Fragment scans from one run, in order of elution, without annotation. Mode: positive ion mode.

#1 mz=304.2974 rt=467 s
168.9392/51
212.2355/124
304.2966/999

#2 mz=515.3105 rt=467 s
104.1085/410
137.1351/34
146.9807/198
162.9446/40
176.9906/22
184.0682/32
313.2707/428
314.2701/26
415.2252/52
416.2252/31
459.2466/999
460.2508/211
487.2660/37
515.3130/99

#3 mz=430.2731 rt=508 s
226.9447/51
430.2734/999

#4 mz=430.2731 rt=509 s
226.9526/47
427.3571/33
430.2716/999

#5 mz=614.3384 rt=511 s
104.1092/105
146.9796/110
203.0049/50
342.3109/84
443.2631/70
487.2806/385
488.2782/150
546.3513/999
547.3580/217
548.3570/106
568.3174/59
614.3345/133

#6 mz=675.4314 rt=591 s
184.0718/294
349.2086/999
350.2104/192
351.2169/53
373.2062/80
675.4297/530

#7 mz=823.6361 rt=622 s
146.9792/56
184.0726/999
185.0741/75
819.6031/74
820.6164/126
821.5927/47
821.6401/62
823.6379/176

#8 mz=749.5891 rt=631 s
125.0034/56
184.0724/999
185.0779/187
606.5481/37
745.5881/122
746.5880/38
747.6011/120
749.5869/142

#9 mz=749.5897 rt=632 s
184.0729/999
185.0771/79
745.5933/76
746.5175/50
747.5867/37
749.5916/296

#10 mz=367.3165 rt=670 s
365.2643/45
365.3022/160
367.3158/999

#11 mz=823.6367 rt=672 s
146.9817/60
184.0723/999
185.0762/121
186.0751/26
636.5297/30
761.5286/44
819.6136/52
820.5516/42
820.6089/114
823.6382/175

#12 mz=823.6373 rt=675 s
124.9993/35
146.9818/106
184.0724/999
185.0757/30
186.0755/39
614.5904/30
637.5573/31
639.4789/41
819.6081/40
820.6119/111
821.5271/48
821.5972/52
823.6417/280

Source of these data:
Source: Homo sapiens
Acquired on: maXis
Study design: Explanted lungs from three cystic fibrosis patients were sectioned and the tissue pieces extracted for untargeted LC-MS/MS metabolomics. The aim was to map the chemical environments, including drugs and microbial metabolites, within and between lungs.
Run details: extract: ethyl acetate:methanol:water 2:2:1; clinical group: cystic fibrosis; material: lung tissue
Title: Cystic Fibrosis Human lung tissue
